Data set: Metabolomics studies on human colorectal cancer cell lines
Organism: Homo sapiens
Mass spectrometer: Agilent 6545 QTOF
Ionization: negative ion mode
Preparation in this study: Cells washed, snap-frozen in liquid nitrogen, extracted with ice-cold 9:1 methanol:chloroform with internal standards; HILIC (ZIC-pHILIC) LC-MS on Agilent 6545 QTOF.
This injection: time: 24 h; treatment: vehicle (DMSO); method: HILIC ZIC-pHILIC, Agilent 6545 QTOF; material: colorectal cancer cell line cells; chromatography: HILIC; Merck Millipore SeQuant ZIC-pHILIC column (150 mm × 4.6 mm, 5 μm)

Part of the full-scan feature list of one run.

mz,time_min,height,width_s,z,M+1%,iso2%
407.110,2.09,7.2e3,11,-,-,-
342.046,2.09,5.5e3,15,-,-,-
190.999,2.09,4.3e3,9,-,-,-
386.073,2.09,3.3e3,9,-,-,-
147.009,2.09,3.0e3,19,-,-,-
1007.000,2.09,3.0e3,54,-,-,-
538.754,2.09,2.9e3,5,-,-,-
298.035,2.10,8.4e3,7,-,-,-
538.091,2.10,8.3e3,7,-,-,-
1017.132,2.10,8.1e3,6,-,-,-
835.156,2.10,8.0e3,8,1,52,-
224.020,2.10,8.0e3,12,-,-,-
483.737,2.10,7.5e3,6,-,-,-
206.009,2.10,7.5e3,7,-,-,-
138.033,2.10,7.2e3,8,-,-,-
408.084,2.10,7.2e3,7,-,-,-
251.033,2.10,6.9e3,11,-,-,-
405.073,2.10,6.4e3,6,1,28,-
426.582,2.10,6.1e3,5,-,-,-
233.039,2.10,6.1e3,9,-,-,-
853.172,2.10,6.0e3,7,-,-,-
687.122,2.10,6.0e3,5,-,-,-
725.609,2.10,5.9e3,4,-,-,-
325.046,2.10,5.7e3,6,-,-,-
525.576,2.10,5.6e3,6,-,-,-
471.724,2.10,5.6e3,3,-,-,-
653.080,2.10,5.4e3,11,1,42,-
199.088,2.10,5.1e3,5,-,-,-
669.113,2.10,5.0e3,7,-,-,-
376.030,2.10,4.9e3,9,-,-,-
303.544,2.10,4.9e3,7,-,-,-
325.539,2.10,4.7e3,7,-,-,-
165.018,2.10,4.7e3,16,-,-,-
346.118,2.10,4.6e3,7,-,-,-
477.401,2.10,4.6e3,6,-,-,-
611.089,2.10,4.6e3,4,3,92,-
343.056,2.10,4.6e3,9,-,-,-
449.064,2.10,4.5e3,6,-,-,-
251.050,2.10,4.4e3,7,-,-,-
224.038,2.10,4.3e3,12,-,-,-
688.116,2.10,4.0e3,6,-,-,-
483.401,2.10,4.0e3,5,-,-,-
526.572,2.10,3.4e3,5,-,-,-
534.580,2.10,3.3e3,4,-,-,-
808.640,2.10,3.3e3,5,-,-,-
404.087,2.10,3.2e3,3,-,-,-
725.114,2.10,3.1e3,5,-,-,-
325.067,2.10,3.1e3,9,-,-,-
124.988,2.10,3.0e3,11,-,-,-
314.031,2.10,2.7e3,6,-,-,-
238.070,2.10,2.6e3,7,-,-,-
112.015,2.10,2.6e3,62,-,-,-
303.133,2.10,2.6e3,6,-,-,-
490.069,2.10,2.6e3,4,-,-,-
651.095,2.10,2.5e3,5,-,-,-
773.151,2.10,2.2e3,5,-,-,-
716.107,2.10,2.1e3,4,-,-,-
544.097,2.10,2.0e3,5,-,-,-
851.186,2.10,1.9e3,5,-,-,-
560.899,2.11,6.9e3,5,-,-,-
268.010,2.11,5.4e3,15,-,-,-
164.051,2.11,4.7e3,14,-,-,-
478.398,2.11,3.2e3,9,-,-,-
326.533,2.11,2.9e3,5,-,-,-
459.097,2.11,2.6e3,5,-,-,-
408.570,2.11,2.5e3,7,-,-,-
607.091,2.11,2.4e3,7,-,-,-
374.108,2.12,6.2e3,8,-,-,-
282.042,2.12,6.1e3,7,-,-,-
225.005,2.12,5.3e3,3,-,-,-
327.055,2.12,4.8e3,7,-,-,-
507.589,2.12,4.0e3,7,-,-,-
225.022,2.12,3.8e3,3,-,-,-
121.029,2.12,3.7e3,11,-,-,-
553.578,2.12,3.2e3,7,-,-,-
139.016,2.12,2.7e3,7,-,-,-
671.098,2.12,2.7e3,9,-,-,-
181.009,2.12,2.6e3,7,-,-,-
794.951,2.12,2.4e3,21,-,-,-
636.111,2.12,2.0e3,5,-,-,-
562.092,2.12,1.8e3,4,-,-,-
547.082,2.13,6.2e3,7,-,-,-
457.070,2.13,3.0e3,14,-,-,-
836.161,2.13,3.0e3,7,-,-,-
326.553,2.13,2.1e3,7,-,-,-
504.075,2.13,1.9e3,7,-,-,-
438.090,2.13,1.8e3,7,-,-,-
444.996,2.14,2.9e3,9,-,-,-
268.029,2.14,2.7e3,15,-,-,-
240.998,2.14,2.3e3,14,-,-,-
360.036,2.14,2.1e3,5,-,-,-
121.043,2.14,1.9e3,10,-,-,-
195.006,2.17,2.3e3,49,-,-,-
164.000,2.17,2.2e3,5,-,-,-
544.992,2.18,2.3e3,19,-,-,-
188.035,2.18,2.3e3,6,-,-,-
456.081,2.18,2.0e3,12,-,-,-
471.965,2.19,3.2e3,8,-,-,-
472.065,2.19,2.1e3,7,-,-,-
131.028,2.20,3.2e3,7,-,-,-
139.999,2.20,2.8e3,16,-,-,-
335.042,2.21,2.2e3,4,-,-,-
115.921,2.22,1.8e3,3,-,-,-
560.900,2.23,6.8e3,27,-,-,-
331.001,2.23,2.1e3,22,-,-,-
251.031,2.24,3.3e3,33,-,-,-
281.003,2.24,2.6e3,12,-,-,-
987.011,2.26,4.4e3,65,-,-,-
250.998,2.26,1.9e3,5,-,-,-
234.987,2.28,2.7e3,36,-,-,-
344.063,2.29,2.8e3,8,-,-,-
426.086,2.30,2.4e3,7,-,-,-
547.077,2.30,1.9e3,16,-,-,-
250.976,2.31,3.1e3,18,-,-,-
444.996,2.31,2.5e3,6,-,-,-
115.920,2.35,2.3e3,50,-,-,-
245.918,2.35,2.1e3,65,-,-,-
498.978,2.38,2.8e3,9,-,-,-
471.966,2.41,4.5e3,7,-,-,-
231.005,2.41,3.9e3,30,-,-,-
326.051,2.41,3.4e3,18,-,-,-
353.078,2.41,2.8e3,53,-,-,-
281.003,2.41,2.5e3,11,-,-,-
209.009,2.42,2.5e3,43,-,-,-
357.931,2.42,1.9e3,35,-,-,-
235.025,2.45,2.1e3,5,-,-,-
507.564,2.45,1.9e3,3,-,-,-
245.004,2.46,2.5e3,37,-,-,-
581.959,2.47,1.9e3,32,-,-,-
394.998,2.48,3.1e3,43,-,-,-
444.997,2.48,2.8e3,5,-,-,-
562.900,2.49,3.0e3,10,-,-,-
344.063,2.49,1.9e3,21,-,-,-
372.096,2.50,2.0e3,9,-,-,-
208.023,2.53,2.8e3,14,-,-,-
295.003,2.53,2.1e3,15,-,-,-
494.994,2.54,2.3e3,7,-,-,-
603.986,2.55,2.5e3,12,-,-,-
544.991,2.57,2.2e3,9,-,-,-
444.997,2.58,3.2e3,10,-,-,-
132.923,2.59,2.7e3,62,-,-,-
130.031,2.61,4.7e3,47,-,-,-
175.003,2.61,2.2e3,16,-,-,-
436.110,2.64,3.4e3,9,-,-,-
174.024,2.64,3.1e3,46,-,-,-
218.015,2.67,3.7e3,50,-,-,-
120.053,2.70,4.1e3,8,-,-,-
111.001,2.73,2.4e3,77,-,-,-
163.988,2.74,3.5e3,55,-,-,-
164.003,2.74,1.9e3,46,-,-,-
247.456,2.75,3.7e3,6,-,-,-
208.991,2.76,3.1e3,61,-,-,-
250.977,2.76,2.7e3,34,-,-,-
416.111,2.77,3.7e3,14,-,-,-
544.993,2.77,2.1e3,6,-,-,-
217.997,2.79,6.7e3,45,-,-,-
494.994,2.79,2.4e3,11,-,-,-
471.966,2.80,5.1e3,32,-,-,-
326.050,2.81,2.0e3,18,-,-,-
87.007,2.82,7.0e3,49,-,-,-
81.046,2.82,1.9e3,24,-,-,-
498.979,2.83,3.3e3,5,-,-,-
175.020,2.83,3.2e3,43,-,-,-
105.017,2.84,2.5e3,51,-,-,-
141.924,2.84,2.4e3,71,-,-,-
331.001,2.84,2.1e3,26,-,-,-
175.003,2.84,1.8e3,6,-,-,-
164.984,2.85,5.5e3,57,-,-,-
219.011,2.85,4.7e3,49,-,-,-
247.464,2.85,3.8e3,5,-,-,-
469.945,2.85,2.9e3,70,-,-,-
122.968,2.85,2.4e3,49,-,-,-
217.000,2.88,2.1e3,34,-,-,-
207.995,2.89,2.6e3,58,-,-,-
297.174,2.89,1.8e3,7,-,-,-
87.018,2.90,4.3e3,50,-,-,-
498.953,2.92,7.3e3,52,-,-,-
129.021,2.93,3.0e3,49,-,-,-
166.054,2.94,3.4e3,47,-,-,-
603.987,2.94,2.8e3,21,-,-,-
131.028,2.98,5.4e3,4,-,-,-
164.999,2.99,3.1e3,7,-,-,-
344.042,3.01,3.3e3,18,-,-,-
135.971,3.02,5.0e3,61,-,-,-
436.111,3.02,2.7e3,9,-,-,-
135.985,3.02,2.5e3,74,-,-,-
191.017,3.02,2.1e3,16,-,-,-
126.919,3.02,2.0e3,59,-,-,-
208.022,3.03,2.2e3,22,-,-,-
126.905,3.04,3.9e3,29,-,-,-
342.047,3.04,3.0e3,21,-,-,-
120.053,3.06,4.6e3,32,-,-,-
804.508,3.07,2.1e3,5,-,-,-
685.493,3.07,2.1e3,5,-,-,-
1171.978,3.07,1.9e3,69,-,-,-
810.527,3.08,6.2e3,22,1,49,-
794.514,3.08,5.9e3,3,-,-,-
907.537,3.08,2.9e3,10,-,-,-
977.558,3.08,2.4e3,9,-,-,-
188.035,3.08,2.3e3,18,-,-,-
976.559,3.08,2.0e3,5,-,-,-
999.543,3.08,1.9e3,4,-,-,-
902.598,3.09,3.0e3,14,1,86,-
782.502,3.09,2.4e3,11,1,66,-
793.515,3.10,5.0e3,4,-,-,-
739.463,3.10,4.2e3,15,1,45,-
281.003,3.10,2.8e3,34,-,-,-
99.045,3.10,2.2e3,26,-,-,-
560.898,3.11,5.5e3,6,-,-,-
843.584,3.11,3.8e3,7,-,-,-
776.493,3.12,3.7e3,9,-,-,-
871.622,3.12,2.8e3,6,-,-,-
250.976,3.12,2.7e3,15,-,-,-
791.484,3.13,4.3e3,6,-,-,-
850.558,3.13,2.6e3,6,-,-,-
295.003,3.13,1.8e3,28,-,-,-
777.498,3.16,2.1e3,7,-,-,-
247.453,3.17,3.9e3,7,-,-,-
891.627,3.17,3.8e3,5,-,-,-
797.534,3.18,3.8e3,18,-,-,-
685.963,3.18,3.2e3,24,-,-,-
380.999,3.18,2.0e3,11,-,-,-
439.377,3.18,2.0e3,16,-,-,-
743.480,3.19,1.9e3,14,-,-,-
815.561,3.20,4.9e3,30,-,-,-
535.282,3.20,2.5e3,20,-,-,-
331.000,3.20,2.2e3,7,-,-,-
291.159,3.20,2.0e3,11,-,-,-
771.516,3.21,6.9e3,19,-,-,-
913.575,3.21,6.2e3,21,-,-,-
891.592,3.21,5.3e3,20,-,-,-
1192.769,3.21,3.7e3,18,1,45,-
717.466,3.21,2.7e3,13,-,-,-
395.264,3.21,2.7e3,5,-,-,-
800.547,3.21,2.6e3,41,-,-,-
1175.770,3.21,2.3e3,18,-,-,-
798.544,3.21,2.0e3,14,-,-,-
890.601,3.23,7.3e3,9,-,-,-
758.496,3.23,5.8e3,37,-,-,-
685.458,3.23,3.6e3,13,-,-,-
544.990,3.23,3.3e3,7,-,-,-
801.558,3.23,2.7e3,24,-,-,-
895.576,3.23,2.6e3,27,-,-,-
543.439,3.23,2.1e3,14,-,-,-
893.577,3.23,1.9e3,17,-,-,-
916.599,3.24,7.1e3,20,1,47,-
719.485,3.24,4.1e3,22,-,-,-
809.516,3.24,3.9e3,16,-,-,-
699.979,3.24,3.8e3,28,-,-,-
637.535,3.24,3.7e3,7,1,58,-
490.303,3.24,2.7e3,16,-,-,-
719.519,3.24,2.6e3,12,-,-,-
817.501,3.24,2.6e3,14,-,-,-
273.128,3.24,2.5e3,21,-,-,-
832.505,3.24,2.2e3,13,-,-,-
475.310,3.24,2.2e3,5,-,-,-
851.556,3.24,2.0e3,17,-,-,-
1044.929,3.24,1.9e3,19,-,-,-
812.542,3.25,7.8e3,26,1,50,-
857.516,3.25,6.6e3,24,1,59,-
490.279,3.25,5.6e3,20,1,27,-
759.509,3.25,3.9e3,32,-,-,-
394.997,3.25,3.9e3,37,-,-,-
771.557,3.25,3.9e3,23,-,-,-
860.579,3.25,3.7e3,18,-,-,-
713.490,3.25,3.0e3,23,2,68,-
894.586,3.25,2.4e3,9,-,-,-
784.509,3.25,2.3e3,22,-,-,-
907.524,3.25,1.8e3,5,-,-,-
867.535,3.26,5.1e3,26,-,-,-
866.500,3.26,5.1e3,22,-,-,-
739.501,3.26,4.2e3,40,-,-,-
395.245,3.26,4.2e3,21,-,-,-
892.594,3.26,3.3e3,26,-,-,-
914.582,3.26,3.0e3,20,-,-,-
873.546,3.26,2.3e3,9,-,-,-
876.566,3.26,2.2e3,12,-,-,-
896.591,3.26,1.9e3,22,-,-,-
842.584,3.27,8.3e3,41,1,64,-
869.557,3.27,5.9e3,31,-,-,-
1191.765,3.27,4.7e3,17,-,-,-
881.514,3.27,3.3e3,20,-,-,-
686.469,3.27,2.8e3,9,-,-,-
734.501,3.27,2.5e3,40,-,-,-
710.609,3.27,2.2e3,47,-,-,-
851.569,3.27,2.2e3,13,-,-,-
877.577,3.27,2.2e3,24,-,-,-
1176.772,3.27,2.0e3,16,-,-,-
866.560,3.28,6.6e3,28,-,-,-
870.598,3.28,5.7e3,40,1,57,-
495.244,3.28,4.3e3,30,-,-,-
533.385,3.28,3.1e3,24,-,-,-
901.574,3.28,2.7e3,18,-,-,-
879.591,3.28,2.6e3,32,-,-,-
563.502,3.28,2.3e3,8,-,-,-
611.524,3.28,2.3e3,5,-,-,-
881.604,3.28,2.2e3,23,-,-,-
799.548,3.28,1.8e3,16,-,-,-
282.270,3.29,8.0e3,29,-,-,-
421.248,3.29,5.2e3,35,-,-,-
816.561,3.29,4.8e3,45,-,-,-
850.580,3.29,3.9e3,37,-,-,-
609.505,3.29,3.0e3,24,-,-,-
561.501,3.29,2.0e3,15,-,-,-
411.345,3.29,2.0e3,14,-,-,-
757.566,3.29,1.8e3,16,-,-,-
802.561,3.30,5.8e3,34,1,58,-
635.482,3.30,5.7e3,24,-,-,-
644.595,3.30,4.7e3,25,1,59,-
741.522,3.30,4.2e3,8,-,-,-
674.490,3.30,3.8e3,44,-,-,-
872.615,3.30,3.2e3,30,-,-,-
466.306,3.30,3.2e3,26,-,-,-
626.545,3.30,2.5e3,45,-,-,-
824.567,3.30,2.4e3,17,-,-,-
712.482,3.30,2.4e3,22,-,-,-
370.277,3.30,2.3e3,26,-,-,-
675.642,3.30,2.2e3,24,-,-,-
712.521,3.30,2.1e3,22,-,-,-
623.521,3.30,2.1e3,11,-,-,-
466.329,3.30,2.1e3,11,-,-,-
591.373,3.30,2.0e3,14,-,-,-
533.413,3.30,2.0e3,9,-,-,-
753.548,3.32,6.9e3,43,1,54,-
329.247,3.32,5.2e3,32,-,-,-
831.591,3.32,4.0e3,43,-,-,-
740.556,3.32,3.4e3,22,-,-,-
660.626,3.32,2.6e3,21,-,-,-
474.426,3.32,2.3e3,7,-,-,-
857.603,3.32,2.2e3,20,-,-,-
421.224,3.33,8.4e3,41,-,-,-
194.988,3.33,8.1e3,80,-,-,-
562.501,3.33,7.5e3,28,-,-,-
637.532,3.33,4.2e3,24,-,-,-
875.610,3.33,4.1e3,46,1,65,-
632.627,3.33,3.7e3,28,-,-,-
508.472,3.33,2.8e3,22,-,-,-
331.000,3.33,2.6e3,5,-,-,-
432.278,3.33,2.4e3,15,-,-,-
875.556,3.33,2.4e3,5,-,-,-
690.619,3.33,2.4e3,22,-,-,-
534.486,3.33,2.3e3,20,-,-,-
631.472,3.33,2.1e3,18,-,-,-
664.520,3.33,1.9e3,14,-,-,-
420.257,3.33,1.8e3,4,-,-,-
665.623,3.33,1.8e3,16,-,-,-
740.516,3.34,5.7e3,21,-,-,-
755.566,3.34,4.5e3,24,-,-,-
599.501,3.34,4.3e3,45,-,-,-
880.602,3.34,3.7e3,41,-,-,-
309.241,3.34,3.1e3,15,-,-,-
632.593,3.34,2.7e3,27,-,-,-
611.521,3.34,2.5e3,23,-,-,-
634.610,3.34,2.1e3,13,-,-,-
809.658,3.34,2.1e3,14,-,-,-
534.388,3.34,1.9e3,10,-,-,-
713.551,3.35,7.2e3,26,-,-,-
698.547,3.35,7.0e3,39,-,-,-
768.546,3.35,6.9e3,46,1,49,-
309.220,3.35,5.5e3,19,-,-,-
868.564,3.35,5.4e3,41,-,-,-
878.592,3.35,4.4e3,39,-,-,-
60.994,3.35,3.9e3,36,-,-,-
739.563,3.35,3.7e3,28,-,-,-
395.243,3.35,3.3e3,24,-,-,-
736.509,3.35,2.9e3,18,-,-,-
770.594,3.35,2.8e3,5,-,-,-
620.593,3.35,2.4e3,14,-,-,-
671.610,3.35,2.4e3,27,-,-,-
731.539,3.35,2.3e3,42,-,-,-
530.488,3.35,2.2e3,14,-,-,-
840.547,3.35,2.1e3,13,-,-,-
874.610,3.36,7.7e3,45,-,-,-
830.588,3.36,7.4e3,41,-,-,-
671.463,3.36,6.3e3,47,-,-,-
854.588,3.36,6.0e3,44,1,59,-
660.509,3.36,5.5e3,30,-,-,-
535.547,3.36,5.4e3,24,-,-,-
591.580,3.36,5.2e3,27,1,43,-
685.514,3.36,4.5e3,27,-,-,-
645.447,3.36,4.1e3,42,1,47,-
828.572,3.36,4.1e3,42,1,51,-
758.564,3.36,3.9e3,41,1,66,-
702.529,3.36,3.8e3,44,-,-,-
329.267,3.36,3.4e3,14,-,-,-
894.582,3.36,3.2e3,38,-,-,-
697.480,3.36,2.7e3,52,-,-,-
223.188,3.36,2.4e3,23,-,-,-
328.254,3.36,1.9e3,5,-,-,-
563.576,3.37,6.9e3,5,-,-,-
823.575,3.37,6.8e3,41,-,-,-
674.636,3.37,5.2e3,26,-,-,-
181.005,3.37,4.3e3,91,-,-,-
826.672,3.37,3.8e3,40,-,-,-
433.139,3.37,3.7e3,28,-,-,-
534.559,3.37,3.2e3,33,-,-,-
618.580,3.37,2.6e3,26,-,-,-
144.992,3.37,2.5e3,9,-,-,-
644.622,3.37,2.5e3,12,-,-,-
636.484,3.37,2.5e3,19,-,-,-
